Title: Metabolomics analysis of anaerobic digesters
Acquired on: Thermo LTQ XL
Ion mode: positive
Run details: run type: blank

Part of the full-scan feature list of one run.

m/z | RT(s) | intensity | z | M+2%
95.024 | 5 | 6.2e3 | - | -
325.072 | 7 | 1.7e4 | - | -
81.044 | 8 | 4.7e3 | - | -
164.110 | 10 | 2.3e5 | - | -
104.992 | 10 | 2.1e4 | - | -
268.097 | 10 | 1.5e4 | - | -
80.993 | 10 | 9.8e3 | - | -
60.044 | 11 | 3.3e5 | - | -
64.016 | 12 | 4.5e3 | - | -
326.067 | 13 | 1.4e4 | - | -
289.113 | 13 | 5.9e3 | - | -
570.456 | 13 | 5.0e3 | - | -
591.428 | 14 | 5.2e3 | - | -
200.023 | 17 | 6.2e3 | - | -
713.067 | 17 | 5.8e3 | - | -
88.075 | 18 | 3.0e5 | - | -
105.042 | 18 | 1.6e4 | - | -
152.959 | 18 | 1.5e4 | - | -
325.073 | 18 | 1.4e4 | - | -
56.049 | 18 | 5.6e3 | - | -
112.050 | 18 | 4.6e3 | - | -
164.110 | 19 | 2.4e5 | - | -
114.893 | 19 | 4.7e3 | - | -
88.075 | 21 | 2.9e5 | - | -
136.061 | 21 | 4.4e3 | - | -
286.127 | 23 | 5.0e3 | - | -
286.099 | 24 | 5.6e3 | - | -
206.024 | 24 | 5.0e3 | - | -
286.123 | 25 | 1.1e4 | - | -
288.117 | 25 | 9.3e3 | - | -
60.044 | 26 | 3.3e5 | - | -
88.075 | 26 | 3.0e5 | - | -
325.072 | 26 | 1.5e4 | - | -
123.092 | 27 | 1.6e4 | - | -
165.113 | 27 | 1.1e4 | - | -
80.993 | 27 | 7.9e3 | - | -
149.023 | 27 | 5.8e3 | - | -
163.132 | 27 | 4.8e3 | - | -
81.044 | 28 | 8.6e3 | - | -
96.922 | 29 | 1.2e4 | - | -
